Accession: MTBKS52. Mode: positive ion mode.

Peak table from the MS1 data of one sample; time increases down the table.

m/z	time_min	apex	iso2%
110.022	6.14	1.9e1	-
709.179	6.14	1.4e1	-
817.176	6.15	2.6e1	-
154.987	6.16	1.7e1	-
112.960	6.16	1.5e1	-
141.964	6.19	4.1e1	-
159.965	6.20	1.3e1	-
145.935	6.20	1.3e1	-
659.144	6.22	5.7e1	-
643.128	6.23	3.2e1	-
130.011	6.23	2.4e1	-
169.985	6.23	1.3e1	-
342.304	6.24	3.4e1	-
115.079	6.24	3.3e1	-
112.020	6.25	2.6e1	-
158.005	6.27	3.8e1	-
331.068	6.27	5.3e1	-
287.049	6.27	3.3e1	-
329.054	6.28	2.0e1	-
527.118	6.28	1.5e1	-
509.106	6.29	4.5e1	-
691.172	6.29	2.2e1	-
430.110	6.31	7.3e1	-
179.142	6.31	5.9e1	-
209.147	6.31	1.8e1	-
159.961	6.31	1.4e1	-
612.138	6.32	1.4e1	-
481.290	6.33	6.8e1	-
399.185	6.33	5.7e1	-
431.110	6.33	4.3e1	-
161.136	6.33	2.9e1	-
895.195	6.33	2.4e1	-
301.240	6.33	4.8e1	-
463.277	6.33	1.3e1	-
670.146	6.34	4.6e1	-
141.960	6.35	3.4e1	-
182.966	6.35	1.3e1	-
442.236	6.37	4.1e1	-
171.993	6.37	1.5e1	-
447.195	6.38	4.6e1	-
154.993	6.39	1.6e1	-
547.259	6.40	6.5e1	-
281.216	6.40	3.6e1	-
100.513	6.40	1.3e1	-
281.222	6.41	3.4e1	-
600.296	6.41	2.4e1	-
102.022	6.41	1.5e1	-
102.016	6.42	2.2e1	-
158.001	6.43	3.7e1	-
149.133	6.43	1.3e1	-
405.092	6.47	2.9e1	-
113.064	6.47	1.4e1	-
159.965	6.47	1.4e1	-
112.020	6.48	2.9e1	-
169.980	6.48	1.9e1	-
130.968	6.49	5.5e1	-
158.003	6.53	3.6e1	-
128.956	6.55	5.6e1	-
112.019	6.60	2.7e1	-
111.023	6.62	6.7e1	-
567.271	6.62	3.1e1	-
102.023	6.62	2.0e1	-
549.265	6.63	4.6e1	-
115.968	6.64	1.6e1	-
130.970	6.65	6.9e1	-
145.934	6.66	1.3e1	-
141.966	6.67	3.7e1	-
110.022	6.69	1.8e1	-
112.017	6.71	2.2e1	-
115.973	6.74	1.4e1	-
141.960	6.75	4.1e1	-
143.962	6.75	1.6e1	-
186.955	6.76	5.0e1	-
158.005	6.76	3.4e1	-
171.995	6.77	1.8e1	-
156.963	6.77	1.4e1	-
139.996	6.81	1.6e1	-
141.963	6.82	4.3e1	-
130.013	6.82	2.2e1	-
285.170	6.82	1.6e1	-
112.020	6.82	3.2e1	-
791.165	6.82	2.5e1	-
102.020	6.82	2.3e1	-
128.955	6.84	5.3e1	-
100.513	6.85	1.7e1	-
130.969	6.86	6.0e1	-
139.993	6.86	1.5e1	-
115.969	6.88	1.7e1	-
186.955	6.92	4.2e1	-
110.023	6.93	2.0e1	-
102.018	6.93	1.7e1	-
291.183	6.97	1.4e1	-
145.936	6.97	1.3e1	-
112.960	6.97	1.3e1	-
130.972	6.98	6.4e1	-
159.962	6.98	1.5e1	-
557.136	6.99	5.3e1	-
100.515	6.99	1.6e1	-
491.112	6.99	1.7e1	-
329.059	6.99	1.7e1	-
154.994	6.99	1.5e1	-
557.129	7.01	6.9e1	-
599.271	7.01	6.2e1	-
631.088	7.02	2.8e1	-
499.119	7.02	1.6e1	-
115.971	7.04	2.0e1	-
130.012	7.05	1.6e1	-
330.057	7.07	6.1e1	-
141.964	7.07	5.5e1	-
141.962	7.08	3.7e1	-
601.280	7.08	1.3e1	-
158.006	7.09	3.3e1	-
112.959	7.09	1.3e1	-
549.099	7.10	3.1e1	-
361.268	7.13	1.6e1	-
365.122	7.14	7.3e1	-
706.308	7.14	2.8e1	-
1096.421	7.14	1.3e1	-
682.370	7.15	6.5e1	-
301.058	7.15	5.0e1	-
368.179	7.15	1.6e1	-
385.138	7.15	7.8e1	-
346.246	7.15	6.2e1	-
709.326	7.15	5.5e1	-
692.308	7.15	5.0e1	-
133.106	7.15	3.8e1	-
506.323	7.15	3.3e1	-
235.165	7.16	6.4e1	-
716.316	7.16	6.1e1	-
307.075	7.16	5.1e1	-
585.381	7.16	4.2e1	-
277.195	7.16	3.9e1	-
171.100	7.16	2.8e1	-
707.319	7.16	2.1e1	-
347.241	7.16	1.3e1	-
367.167	7.17	7.2e1	-
213.146	7.17	7.0e1	-
159.118	7.17	7.0e1	-
311.210	7.17	6.2e1	-
708.323	7.17	6.0e1	-
360.257	7.17	5.8e1	-
1092.430	7.17	4.9e1	-
1091.422	7.17	3.8e1	-
488.308	7.17	2.2e1	-
328.233	7.17	2.0e1	-
775.214	7.17	2.0e1	-
487.313	7.18	6.3e1	-
177.128	7.18	6.2e1	-
603.384	7.18	6.2e1	-
621.387	7.18	6.0e1	-
374.270	7.18	5.0e1	-
387.130	7.18	4.1e1	-
107.091	7.18	2.5e1	-
720.328	7.18	1.4e1	-
382.136	7.19	2.0e1	-
765.246	7.19	1.4e1	-
863.178	7.20	1.3e1	-
558.134	7.20	2.4e1	-
661.240	7.22	4.5e1	-
111.991	7.22	2.2e1	-
143.959	7.26	1.5e1	-
100.514	7.26	1.7e1	-
659.093	7.27	3.9e1	-
110.024	7.27	2.2e1	-
186.956	7.28	4.1e1	-
529.121	7.28	2.4e1	-
130.009	7.28	2.1e1	-
660.083	7.29	1.5e1	-
130.970	7.30	6.1e1	-
102.018	7.30	2.1e1	-
128.954	7.32	5.3e1	-
110.021	7.32	2.6e1	-
139.993	7.32	1.7e1	-
169.979	7.34	1.9e1	-
112.963	7.35	1.5e1	-
115.971	7.37	1.6e1	-
401.150	7.39	2.2e1	-
171.994	7.39	1.6e1	-
396.205	7.42	2.0e1	-
473.099	7.42	1.7e1	-
127.046	7.42	1.6e1	-
111.989	7.42	2.0e1	-
186.955	7.44	3.7e1	-
112.023	7.45	3.3e1	-
158.006	7.45	2.6e1	-
241.879	7.45	1.6e1	-
158.002	7.48	3.8e1	-
110.020	7.48	1.9e1	-
100.512	7.48	1.5e1	-
110.023	7.49	2.2e1	-
147.117	7.51	5.6e1	-
112.020	7.51	4.5e1	-
323.069	7.52	4.6e1	-
555.101	7.52	2.1e1	-
130.008	7.52	1.9e1	-
111.522	7.53	1.3e1	-
115.974	7.53	1.3e1	-
165.129	7.54	7.8e1	-
613.262	7.54	6.5e1	-
583.309	7.54	1.8e1	-
612.259	7.55	6.5e1	-
123.122	7.55	1.4e1	-
167.140	7.56	2.4e1	-
557.131	7.58	3.7e1	-
355.216	7.58	3.6e1	-
369.182	7.59	5.2e1	-
267.060	7.59	5.0e1	-
259.199	7.59	3.2e1	-
696.334	7.59	2.6e1	-
407.158	7.59	1.3e1	-
195.586	7.59	1.3e1	-
489.327	7.59	6.1e1	-
1098.466	7.59	3.8e1	109
427.152	7.59	1.7e1	-
661.446	7.59	1.7e1	-
1102.475	7.59	1.7e1	-
712.349	7.60	6.0e1	-
713.349	7.60	5.8e1	-
389.149	7.60	3.9e1	-
171.102	7.60	3.5e1	-
779.235	7.60	2.3e1	-
125.102	7.60	2.3e1	-
589.405	7.60	2.3e1	-
384.153	7.60	1.9e1	-
349.265	7.60	1.7e1	-
362.273	7.61	6.0e1	-
607.416	7.61	4.5e1	-
625.419	7.61	4.4e1	-
167.141	7.61	4.3e1	-
389.146	7.61	4.2e1	-
367.141	7.61	3.5e1	-
613.254	7.61	2.8e1	-
724.356	7.61	1.7e1	-
330.253	7.61	1.6e1	-
159.117	7.62	7.0e1	-
376.285	7.62	5.7e1	-
135.116	7.62	5.4e1	-
283.231	7.62	1.4e1	-
141.962	7.63	2.4e1	-
601.287	7.64	3.5e1	-
158.005	7.64	2.4e1	-
569.332	7.64	2.8e1	-
186.955	7.65	3.2e1	-
603.292	7.65	1.4e1	-
269.170	7.66	3.2e1	-
112.017	7.66	2.4e1	-
309.155	7.66	1.8e1	-
107.091	7.66	1.7e1	-
105.073	7.67	3.2e1	-
100.514	7.67	2.0e1	-
158.002	7.67	1.9e1	-
720.295	7.68	1.6e1	-
273.074	7.69	2.9e1	-
750.251	7.69	2.7e1	-
227.122	7.69	2.7e1	-
198.159	7.69	2.5e1	-
237.141	7.70	5.2e1	-
137.138	7.70	4.1e1	-
162.137	7.70	6.5e1	-
135.120	7.70	4.7e1	-
452.207	7.70	2.5e1	-
111.987	7.70	2.0e1	-
137.133	7.71	4.0e1	-
121.102	7.71	3.1e1	-
137.094	7.72	1.3e1	-
267.110	7.73	3.9e1	-
110.023	7.75	2.2e1	-
113.969	7.76	6.4e1	-
128.952	7.76	4.2e1	-
115.969	7.76	1.3e1	-
158.001	7.77	2.5e1	-
102.022	7.78	1.6e1	-
186.954	7.80	3.5e1	-
169.980	7.81	1.7e1	-
130.009	7.81	1.6e1	-
154.984	7.83	2.5e1	-
111.986	7.83	2.4e1	-
102.017	7.84	1.6e1	-
130.012	7.85	1.8e1	-
112.963	7.86	1.4e1	-
156.971	7.86	1.3e1	-
171.993	7.87	1.5e1	-
111.023	7.88	7.5e1	-
159.967	7.88	1.5e1	-
141.961	7.91	4.5e1	-
143.043	7.91	1.3e1	-
283.231	7.92	3.3e1	-
505.257	7.92	2.4e1	-
682.229	7.93	1.9e1	-
301.240	7.95	7.8e1	-
257.220	7.95	5.0e1	-
639.203	7.95	4.6e1	-
505.245	7.95	2.6e1	-
679.213	7.95	2.0e1	-
531.258	7.96	6.2e1	-
680.218	7.96	2.6e1	-
607.268	7.97	6.5e1	-
637.206	7.97	1.3e1	-
547.240	7.99	2.2e1	-
112.964	8.01	1.6e1	-
130.011	8.02	2.1e1	-
110.022	8.02	2.1e1	-
141.964	8.03	3.6e1	-
139.988	8.03	1.9e1	-
100.513	8.03	2.0e1	-
128.956	8.04	5.6e1	-
880.237	8.08	1.3e1	-
115.965	8.08	1.3e1	-
102.022	8.08	1.6e1	-
114.981	8.09	1.3e1	-
557.140	8.10	3.9e1	-
186.957	8.11	4.9e1	-
141.961	8.13	3.7e1	-
111.988	8.13	2.4e1	-
110.023	8.13	2.2e1	-
130.014	8.13	1.5e1	-
149.025	8.16	2.4e1	-
158.005	8.19	3.9e1	-
102.018	8.19	1.7e1	-
143.958	8.20	1.6e1	-
111.525	8.22	1.5e1	-
250.170	8.24	1.7e1	-
100.513	8.26	1.9e1	-
139.992	8.27	1.9e1	-
145.932	8.28	1.6e1	-
186.960	8.29	3.9e1	-
130.970	8.30	6.5e1	-
128.954	8.30	5.6e1	-
130.012	8.30	2.4e1	-
228.193	8.33	5.5e1	-
115.967	8.35	1.9e1	-
182.974	8.35	1.8e1	-
186.955	8.39	4.3e1	-
115.971	8.40	2.0e1	-
130.967	8.41	5.2e1	-
139.989	8.41	1.7e1	-
112.020	8.43	4.9e1	-
467.250	8.46	1.8e1	-
100.516	8.46	1.3e1	-
241.882	8.47	1.6e1	-
169.977	8.49	2.0e1	-
186.955	8.50	4.6e1	-
141.963	8.51	4.6e1	-
111.987	8.52	2.0e1	-
111.523	8.52	1.6e1	-
130.009	8.53	1.8e1	-
102.016	8.55	1.5e1	-
154.992	8.56	1.9e1	-
143.963	8.56	1.4e1	-
113.968	8.57	6.0e1	-
128.956	8.57	5.5e1	-
449.234	8.57	1.7e1	-
467.254	8.58	2.4e1	-
112.965	8.58	1.6e1	-
130.013	8.60	1.9e1	-
141.960	8.61	4.0e1	-
115.974	8.63	1.7e1	-
111.987	8.64	2.6e1	-
387.159	8.64	1.8e1	-
265.092	8.68	3.2e1	-
158.004	8.68	3.4e1	-
169.975	8.72	1.7e1	-
130.008	8.72	1.6e1	-
112.967	8.76	1.7e1	-
112.021	8.79	4.5e1	-
130.012	8.80	1.6e1	-
100.511	8.85	1.7e1	-
111.525	8.86	1.6e1	-
241.885	8.88	1.4e1	-
275.191	8.91	4.5e1	-
169.982	8.92	1.7e1	-
139.990	8.96	2.4e1	-
115.969	8.97	1.9e1	-
291.182	8.97	1.4e1	-
128.955	8.98	5.2e1	-
143.969	9.01	1.5e1	-
128.952	9.02	5.1e1	-
111.986	9.02	2.2e1	-
186.956	9.04	4.0e1	-
184.981	9.05	2.2e1	-
434.213	9.05	2.0e1	-
186.956	9.07	4.2e1	-
411.144	9.07	1.7e1	-
171.991	9.07	1.4e1	-
139.992	9.08	1.8e1	-
791.328	9.09	4.8e1	-
141.964	9.09	4.2e1	-
369.153	9.10	4.5e1	-
420.204	9.10	1.3e1	-
111.989	9.12	2.0e1	-
486.064	9.12	6.3e1	-
405.196	9.12	6.2e1	-
425.114	9.12	6.0e1	-
827.218	9.12	2.5e1	-
158.005	9.12	2.2e1	-
488.235	9.13	3.7e1	-
440.072	9.13	1.5e1	-
482.078	9.13	1.3e1	-
147.066	9.14	3.4e1	-
489.081	9.14	2.6e1	-
